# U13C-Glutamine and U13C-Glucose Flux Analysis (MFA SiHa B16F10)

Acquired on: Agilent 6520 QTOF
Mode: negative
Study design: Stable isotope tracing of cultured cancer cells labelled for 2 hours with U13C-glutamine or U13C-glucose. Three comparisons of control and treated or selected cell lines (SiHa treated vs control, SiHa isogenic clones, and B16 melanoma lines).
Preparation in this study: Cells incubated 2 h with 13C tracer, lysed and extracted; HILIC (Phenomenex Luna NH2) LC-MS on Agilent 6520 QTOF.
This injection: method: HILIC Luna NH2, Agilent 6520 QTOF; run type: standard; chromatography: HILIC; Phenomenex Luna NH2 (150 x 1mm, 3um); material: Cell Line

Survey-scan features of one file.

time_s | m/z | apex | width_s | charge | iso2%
1464 | 195.030 | 1.4e3 | 15 | - | -
1464 | 276.975 | 1.3e3 | 27 | - | -
1464 | 157.124 | 8.1e2 | 35 | - | -
1465 | 433.294 | 1.2e3 | 32 | - | -
1466 | 175.956 | 8.5e2 | 37 | - | -
1466 | 777.765 | 8.0e2 | 25 | - | -
1467 | 561.817 | 1.2e3 | 17 | - | -
1467 | 376.859 | 8.9e2 | 10 | - | -
1468 | 582.812 | 1.1e3 | 66 | - | -
1470 | 812.748 | 1.1e3 | 140 | - | -
1470 | 543.845 | 8.9e2 | 7 | - | -
1470 | 444.944 | 7.8e2 | 18 | - | -
1471 | 402.921 | 8.8e2 | 26 | - | -
1471 | 942.718 | 8.7e2 | 246 | - | -
1472 | 253.018 | 1.5e3 | 11 | - | -
1472 | 434.967 | 1.2e3 | 35 | - | -
1472 | 177.043 | 1.1e3 | 12 | - | -
1472 | 306.076 | 1.0e3 | 66 | - | -
1472 | 216.915 | 9.2e2 | 23 | - | -
1472 | 366.934 | 7.6e2 | 32 | - | -
1473 | 265.003 | 8.5e2 | 10 | - | -
1474 | 192.908 | 1.3e3 | 18 | - | -
1474 | 562.827 | 8.9e2 | 33 | - | -
1475 | 176.925 | 1.6e3 | 7 | - | -
1475 | 332.888 | 8.2e2 | 13 | - | -
1476 | 581.813 | 1.5e3 | 148 | - | -
1476 | 259.016 | 1.3e3 | 11 | - | -
1476 | 376.853 | 9.5e2 | 18 | - | -
1476 | 152.929 | 8.9e2 | 18 | - | -
1477 | 614.786 | 1.0e3 | 37 | - | -
1477 | 320.884 | 9.6e2 | 9 | - | -
1477 | 285.100 | 8.0e2 | 14 | - | -
1478 | 195.034 | 1.4e3 | 14 | - | -
1478 | 198.953 | 1.0e3 | 24 | - | -
1478 | 733.770 | 9.6e2 | 203 | - | -
1478 | 276.928 | 9.2e2 | 11 | - | -
1479 | 708.771 | 1.0e3 | 9 | - | -
1479 | 492.799 | 9.6e2 | 50 | - | -
1479 | 265.001 | 8.6e2 | 16 | - | -
1479 | 355.967 | 8.3e2 | 16 | - | -
1479 | 803.774 | 7.8e2 | 26 | - | -
1480 | 516.814 | 1.6e3 | 15 | - | -
1480 | 196.995 | 8.7e2 | 12 | - | -
1480 | 432.262 | 8.3e2 | 17 | - | -
1481 | 350.862 | 1.6e3 | 18 | - | -
1481 | 683.790 | 1.6e3 | 127 | - | -
1482 | 340.895 | 9.7e2 | 9 | - | -
1482 | 318.510 | 9.6e2 | 6 | - | -
1482 | 438.885 | 8.1e2 | 34 | - | -
1482 | 641.782 | 7.8e2 | 35 | - | -
1483 | 698.763 | 9.9e2 | 48 | - | -
1484 | 561.811 | 1.3e3 | 15 | - | -
1484 | 708.776 | 9.9e2 | 51 | - | -
1484 | 422.861 | 7.8e2 | 18 | - | -
1485 | 598.820 | 1.1e3 | 88 | - | -
1486 | 314.884 | 1.2e3 | 6 | - | -
1486 | 381.905 | 1.0e3 | 154 | - | -
1486 | 475.033 | 8.7e2 | 15 | - | -
1487 | 449.293 | 1.0e3 | 14 | - | -
1487 | 265.003 | 9.5e2 | 6 | - | -
1487 | 510.909 | 9.4e2 | 57 | - | -
1488 | 285.048 | 1.5e3 | 64 | - | -
1488 | 400.863 | 1.4e3 | 183 | - | -
1488 | 559.809 | 1.3e3 | 100 | - | -
1488 | 196.995 | 8.4e2 | 8 | - | -
1489 | 177.036 | 1.1e3 | 7 | - | -
1489 | 702.800 | 8.9e2 | 24 | - | -
1489 | 318.514 | 8.4e2 | 17 | - | -
1490 | 252.924 | 9.5e2 | 33 | - | -
1491 | 372.963 | 1.6e3 | 4 | - | -
1491 | 597.820 | 1.4e3 | 48 | - | -
1491 | 285.095 | 9.3e2 | 28 | - | -
1491 | 576.823 | 8.2e2 | 100 | - | -
1492 | 176.929 | 2.0e3 | 11 | - | -
1492 | 276.880 | 1.4e3 | 83 | - | -
1492 | 150.935 | 1.2e3 | 99 | - | -
1492 | 459.826 | 1.1e3 | 9 | - | -
1492 | 426.023 | 9.7e2 | 53 | - | -
1492 | 402.924 | 8.3e2 | 41 | - | -
1492 | 613.789 | 8.0e2 | 7 | - | -
1493 | 264.007 | 1.5e3 | 92 | - | -
1493 | 255.233 | 1.0e3 | 91 | - | -
1494 | 240.957 | 1.5e3 | 69 | - | -
1494 | 273.883 | 1.5e3 | 123 | - | -
1494 | 295.890 | 1.2e3 | 58 | - | -
1494 | 340.898 | 1.2e3 | 29 | - | -
1494 | 168.966 | 1.0e3 | 8 | - | -
1494 | 561.817 | 9.5e2 | 17 | - | -
1494 | 264.999 | 8.7e2 | 7 | - | -
1495 | 276.978 | 1.7e3 | 19 | - | -
1495 | 285.099 | 1.0e3 | 11 | - | -
1496 | 699.796 | 1.3e3 | 104 | - | -
1496 | 538.806 | 1.0e3 | 177 | - | -
1496 | 334.145 | 8.6e2 | 94 | - | -
1497 | 318.148 | 9.6e2 | 64 | - | -
1497 | 865.739 | 8.7e2 | 198 | - | -
1498 | 516.822 | 1.4e3 | 9 | - | -
1498 | 701.798 | 1.2e3 | 101 | - | -
1498 | 332.885 | 1.1e3 | 35 | - | -
1498 | 176.979 | 1.1e3 | 13 | - | -
1498 | 350.912 | 1.0e3 | 19 | - | -
1498 | 840.742 | 8.1e2 | 137 | - | -
1499 | 478.836 | 1.4e3 | 11 | - | -
1499 | 603.816 | 7.6e2 | 17 | - | -
1500 | 254.906 | 2.0e3 | 33 | - | -
1501 | 312.987 | 1.4e3 | 23 | - | -
1501 | 550.769 | 1.4e3 | 219 | - | -
1501 | 276.883 | 1.2e3 | 8 | - | -
1501 | 193.055 | 1.0e3 | 73 | - | -
1501 | 196.994 | 9.1e2 | 52 | - | -
1502 | 275.881 | 1.9e3 | 178 | - | -
1502 | 595.799 | 1.9e3 | 98 | - | -
1502 | 674.790 | 1.1e3 | 28 | - | -
1502 | 374.855 | 7.8e2 | 7 | - | -
1503 | 551.814 | 1.4e3 | 38 | - | -
1504 | 195.911 | 1.7e3 | 10 | - | -
1504 | 614.784 | 1.3e3 | 30 | - | -
1504 | 543.849 | 7.9e2 | 69 | - | -
1505 | 176.918 | 1.9e3 | 15 | - | -
1505 | 191.020 | 1.4e3 | 109 | - | -
1505 | 478.839 | 1.4e3 | 21 | - | -
1505 | 319.889 | 1.3e3 | 77 | - | -
1505 | 294.985 | 1.1e3 | 9 | - | -
1505 | 562.831 | 8.8e2 | 6 | - | -
1505 | 863.742 | 7.8e2 | 129 | - | -
1506 | 312.983 | 1.3e3 | 7 | - | -
1506 | 444.954 | 9.0e2 | 15 | - | -
1506 | 175.956 | 9.0e2 | 58 | - | -
1507 | 702.801 | 8.3e2 | 25 | - | -
1508 | 192.070 | 1.1e3 | 85 | - | -
1509 | 285.045 | 1.5e3 | 13 | - | -
1509 | 330.995 | 8.7e2 | 15 | - | -
1510 | 433.295 | 1.1e3 | 27 | - | -
1510 | 192.911 | 8.4e2 | 10 | - | -
1510 | 376.858 | 8.1e2 | 47 | - | -
1511 | 654.753 | 8.5e2 | 11 | - | -
1512 | 294.989 | 1.4e3 | 65 | - | -
1512 | 285.099 | 9.8e2 | 9 | - | -
1513 | 491.802 | 1.2e3 | 29 | - | -
1513 | 192.908 | 9.4e2 | 43 | - | -
1513 | 355.960 | 9.2e2 | 8 | - | -
1513 | 120.037 | 8.2e2 | 34 | - | -
1514 | 362.893 | 9.8e2 | 10 | - | -
1514 | 320.885 | 8.6e2 | 21 | - | -
1515 | 210.926 | 8.7e2 | 9 | - | -
1516 | 516.815 | 1.5e3 | 7 | - | -
1516 | 379.913 | 1.2e3 | 12 | - | -
1516 | 332.882 | 1.0e3 | 14 | - | -
1516 | 659.788 | 9.7e2 | 72 | - | -
1517 | 736.768 | 1.0e3 | 59 | 1 | -
1517 | 295.893 | 8.2e2 | 8 | - | -
1517 | 417.868 | 8.1e2 | 14 | - | -
1517 | 263.098 | 8.1e2 | 16 | - | -
1518 | 562.830 | 8.6e2 | 14 | - | -
1519 | 195.033 | 1.0e3 | 8 | - | -
1519 | 416.267 | 8.5e2 | 74 | - | -
1520 | 254.905 | 1.9e3 | 16 | - | -
1521 | 176.928 | 1.8e3 | 12 | - | -
1521 | 314.887 | 1.1e3 | 9 | - | -
1521 | 561.808 | 1.0e3 | 27 | - | -
1521 | 176.978 | 1.0e3 | 8 | - | -
1521 | 428.838 | 9.1e2 | 69 | - | -
1522 | 134.972 | 1.6e3 | 96 | - | -
1522 | 350.910 | 1.1e3 | 46 | - | -
1522 | 433.290 | 9.5e2 | 21 | - | -
1523 | 356.992 | 1.4e3 | 25 | - | -
1523 | 177.041 | 1.2e3 | 47 | - | -
1524 | 623.823 | 1.0e3 | 28 | - | -
1525 | 255.231 | 1.0e3 | 12 | - | -
1525 | 475.037 | 8.8e2 | 12 | - | -
1526 | 314.880 | 1.4e3 | 38 | - | -
1526 | 276.928 | 1.1e3 | 31 | - | -
1526 | 762.772 | 1.1e3 | 9 | - | -
1526 | 392.849 | 8.8e2 | 35 | - | -
1528 | 306.078 | 1.0e3 | 11 | - | -
1528 | 332.886 | 8.9e2 | 15 | - | -
1529 | 265.004 | 1.0e3 | 34 | - | -
1529 | 373.867 | 8.3e2 | 23 | - | -
1529 | 702.794 | 7.7e2 | 74 | - | -
1530 | 698.767 | 9.8e2 | 16 | - | -
1530 | 417.869 | 9.1e2 | 17 | - | -
1530 | 210.921 | 7.7e2 | 8 | - | -
1531 | 726.788 | 1.1e3 | 84 | - | -
1531 | 138.980 | 9.7e2 | 81 | - | -
1531 | 362.899 | 8.8e2 | 11 | - | -
1533 | 708.779 | 8.7e2 | 40 | - | -
1534 | 270.883 | 8.1e2 | 23 | - | -
1535 | 255.234 | 1.0e3 | 41 | - | -
1535 | 1030.008 | 8.9e2 | 14 | - | -
1535 | 715.763 | 7.7e2 | 35 | - | -
1536 | 320.887 | 1.1e3 | 105 | - | -
1537 | 195.030 | 1.0e3 | 25 | - | -
1537 | 296.884 | 8.7e2 | 5 | - | -
1538 | 491.800 | 1.1e3 | 10 | - | -
1539 | 434.968 | 1.2e3 | 67 | - | -
1539 | 422.864 | 9.5e2 | 35 | - | -
1540 | 176.896 | 1.9e3 | 35 | - | -
1541 | 438.958 | 8.0e2 | 10 | - | -
1542 | 340.897 | 1.2e3 | 10 | - | -
1542 | 254.953 | 1.1e3 | 19 | - | -
